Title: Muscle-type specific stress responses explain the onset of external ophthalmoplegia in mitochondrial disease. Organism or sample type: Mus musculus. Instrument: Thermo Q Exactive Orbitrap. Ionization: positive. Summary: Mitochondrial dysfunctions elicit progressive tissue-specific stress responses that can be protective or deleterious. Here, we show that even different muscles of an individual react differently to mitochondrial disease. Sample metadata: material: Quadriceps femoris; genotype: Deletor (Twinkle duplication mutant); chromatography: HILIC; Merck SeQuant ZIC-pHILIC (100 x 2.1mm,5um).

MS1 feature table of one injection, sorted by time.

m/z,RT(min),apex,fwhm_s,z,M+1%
59.072,6.06,1.5e5,12,-,-
204.110,6.08,1.1e6,10,-,-
85.028,6.08,1.0e6,15,-,-
228.098,6.08,9.5e5,10,-,-
144.097,6.08,6.5e5,8,-,-
144.108,6.08,4.7e5,10,-,-
229.167,6.08,4.5e5,14,-,-
330.060,6.08,3.6e5,8,-,-
158.154,6.08,3.4e5,16,-,-
297.131,6.08,2.9e5,6,-,-
145.099,6.08,2.6e5,16,-,-
236.164,6.08,1.9e5,16,-,-
198.185,6.08,1.2e5,16,-,-
205.121,6.10,8.2e5,13,-,-
114.091,6.10,1.6e5,9,-,-
84.081,6.10,1.5e5,19,-,-
101.071,6.12,1.5e5,13,-,-
197.078,6.13,5.7e5,10,-,-
306.264,6.15,1.2e5,9,-,-
156.138,6.17,6.5e5,33,-,-
136.022,6.19,5.7e5,77,-,-
184.068,6.19,8.9e4,6,-,-
74.071,6.21,2.4e5,17,-,-
347.218,6.21,2.2e5,7,-,-
231.161,6.25,2.9e5,10,-,-
78.066,6.25,1.8e5,12,-,-
62.037,6.27,1.6e6,16,-,-
203.074,6.27,2.2e5,10,-,-
172.116,6.27,1.2e5,6,-,-
432.271,6.31,3.4e5,8,-,-
85.028,6.33,1.8e6,6,-,-
59.073,6.33,6.6e5,15,-,-
133.099,6.33,6.3e5,9,-,-
204.146,6.33,3.6e5,7,-,-
132.098,6.35,1.5e6,9,-,-
120.102,6.35,6.1e5,17,-,-
82.053,6.37,2.2e6,52,-,-
132.107,6.37,9.1e5,14,-,-
129.066,6.37,4.8e5,7,-,-
132.143,6.37,3.7e5,6,-,-
84.064,6.37,3.2e5,14,-,-
204.102,6.39,8.8e5,8,-,-
130.050,6.39,6.7e5,15,-,-
144.138,6.43,7.2e5,28,-,-
102.091,6.44,1.1e6,8,-,-
490.198,6.44,1.0e6,15,-,-
204.356,6.44,6.0e5,8,-,-
219.098,6.46,1.1e6,7,-,-
60.080,6.46,3.9e5,17,-,-
84.081,6.46,3.2e5,5,-,-
145.050,6.48,1.6e6,9,-,-
203.890,6.48,7.6e5,8,-,-
191.103,6.48,7.3e5,26,-,-
309.228,6.48,5.2e5,33,-,-
58.064,6.50,1.5e6,10,-,-
60.081,6.50,1.2e6,20,-,-
148.060,6.50,3.5e5,13,-,-
100.112,6.52,1.4e6,9,-,-
102.091,6.52,1.4e6,5,-,-
204.358,6.52,1.1e6,13,-,-
203.812,6.52,1.0e6,21,-,-
162.076,6.52,7.4e5,17,-,-
381.085,6.54,9.6e5,24,-,-
195.123,6.54,5.7e5,22,-,-
204.150,6.56,2.1e6,9,-,-
204.099,6.56,1.9e6,12,3,49
204.144,6.56,1.9e6,17,-,-
203.892,6.56,7.4e5,14,-,-
261.127,6.56,4.7e5,31,-,-
162.112,6.56,3.4e5,16,-,-
145.050,6.58,1.7e6,13,-,-
204.040,6.60,8.0e5,16,-,-
197.060,6.60,7.9e5,14,-,-
209.092,6.60,6.3e5,12,-,-
59.072,6.60,5.9e5,26,-,-
204.078,6.60,5.6e5,17,-,-
86.032,6.60,4.3e5,10,-,-
91.688,6.62,2.8e5,28,-,-
102.091,6.64,1.6e6,9,-,-
204.207,6.64,7.9e5,12,-,-
204.084,6.66,6.4e5,19,-,-
136.097,6.68,6.3e5,17,-,-
234.077,6.70,1.1e6,19,-,-
328.161,6.72,4.6e5,12,-,-
128.070,6.72,2.9e5,6,-,-
141.066,6.73,7.1e5,8,-,-
60.081,6.73,6.3e5,5,-,-
199.069,6.73,2.9e5,9,-,-
321.202,6.75,1.1e6,15,-,-
186.113,6.75,1.1e6,13,-,-
56.013,6.75,2.0e5,16,-,-
141.084,6.77,7.9e5,24,-,-
102.055,6.77,7.1e5,9,-,-
145.061,6.77,6.2e5,8,-,-
144.982,6.77,3.6e5,15,-,-
119.084,6.79,1.4e6,7,-,-
132.107,6.79,6.6e5,17,-,-
84.044,6.79,2.8e5,8,-,-
343.190,6.79,2.7e5,21,-,-
248.124,6.81,4.9e5,15,-,-
60.045,6.81,3.4e5,28,-,-
321.154,6.81,3.4e5,7,-,-
308.182,6.81,2.4e5,8,-,-
212.090,6.81,2.4e5,12,-,-
95.061,6.81,1.4e5,13,-,-
150.090,6.83,1.0e6,22,-,-
189.087,6.83,8.1e5,12,-,-
244.152,6.83,2.7e5,8,-,-
140.068,6.85,6.3e5,15,-,-
315.159,6.85,4.5e5,20,-,-
229.145,6.85,4.2e5,12,-,-
288.192,6.85,2.5e5,15,-,-
118.051,6.87,1.0e6,9,-,-
112.051,6.87,4.2e5,17,-,-
202.119,6.87,2.8e5,20,-,-
326.254,6.87,2.2e5,62,-,-
291.264,6.89,3.8e5,12,-,-
315.167,6.89,2.7e5,10,-,-
178.108,6.89,2.6e5,15,-,-
334.160,6.89,2.4e5,19,-,-
132.062,6.89,2.3e5,13,-,-
132.143,6.89,2.0e5,8,-,-
184.064,6.91,1.9e6,17,-,-
102.128,6.91,4.4e5,20,-,-
370.234,6.91,4.0e5,21,-,-
222.149,6.91,3.4e5,14,-,-
173.129,6.91,1.7e5,10,-,-
133.099,6.93,3.4e5,16,-,-
130.050,6.93,2.8e5,17,-,-
118.053,6.95,1.5e6,13,-,-
218.139,6.95,1.5e6,16,-,-
136.022,6.95,4.5e5,132,-,-
176.140,6.95,3.9e5,15,-,-
69.070,6.95,3.0e5,16,-,-
213.094,6.95,1.9e5,16,-,-
118.092,6.97,2.0e6,12,-,-
118.120,6.97,1.5e6,19,-,-
137.040,6.97,9.5e5,7,-,-
148.061,6.97,2.7e5,14,-,-
255.109,6.97,2.5e5,21,-,-
395.153,6.97,2.3e5,10,-,-
366.188,6.99,1.9e5,8,-,-
230.152,7.01,6.3e5,43,-,-
386.167,7.01,3.6e5,10,-,-
317.208,7.01,1.8e5,8,-,-
118.095,7.03,6.1e5,12,-,-
137.090,7.03,4.1e5,16,-,-
329.005,7.03,2.1e5,30,-,-
269.208,7.03,1.6e5,14,-,-
175.189,7.04,1.1e6,29,-,-
72.081,7.04,9.2e5,20,-,-
333.168,7.04,7.0e5,27,-,-
229.167,7.04,4.1e5,20,-,-
137.060,7.04,2.9e5,9,-,-
137.062,7.04,2.5e5,16,-,-
130.159,7.04,2.5e5,12,-,-
327.008,7.04,2.2e5,67,-,-
182.103,7.06,7.0e5,19,-,-
73.028,7.06,2.0e5,16,-,-
150.051,7.08,6.2e5,8,-,-
480.176,7.08,3.9e5,21,-,-
133.050,7.08,2.4e5,14,-,-
103.050,7.08,2.1e5,17,-,-
160.062,7.08,1.9e5,20,-,-
400.244,7.08,1.6e5,15,-,-
270.085,7.10,1.4e6,15,-,-
222.126,7.10,1.1e6,16,-,-
61.011,7.10,1.0e6,7,-,-
59.684,7.10,4.6e5,14,-,-
235.093,7.10,4.0e5,12,-,-
373.155,7.10,2.7e5,19,-,-
114.055,7.10,1.9e5,20,-,-
67.271,7.10,1.8e5,15,-,-
81.045,7.12,1.1e6,37,-,-
119.035,7.12,8.4e5,14,-,-
87.026,7.12,7.6e5,10,-,-
85.028,7.12,6.5e5,12,-,-
398.167,7.12,5.8e5,9,-,-
148.043,7.12,5.7e5,9,-,-
59.073,7.12,5.2e5,8,-,-
242.158,7.12,5.0e5,61,-,-
144.982,7.12,4.9e5,90,-,-
178.072,7.12,3.4e5,16,-,-
439.194,7.12,3.2e5,19,-,-
249.147,7.12,3.1e5,16,-,-
221.113,7.12,2.9e5,29,-,-
55.029,7.12,2.2e5,16,-,-
59.684,7.12,2.1e5,15,-,-
174.076,7.12,1.2e5,17,-,-
102.055,7.14,9.8e5,9,-,-
56.050,7.14,8.1e5,16,-,-
74.060,7.14,3.2e5,63,-,-
70.065,7.14,3.1e5,20,-,-
138.030,7.14,3.0e5,15,-,-
74.024,7.14,1.6e5,5,-,-
59.796,7.14,1.3e5,6,-,-
269.076,7.16,5.1e5,8,-,-
105.056,7.16,4.1e5,12,-,-
158.154,7.16,3.5e5,45,-,-
175.071,7.16,3.0e5,14,-,-
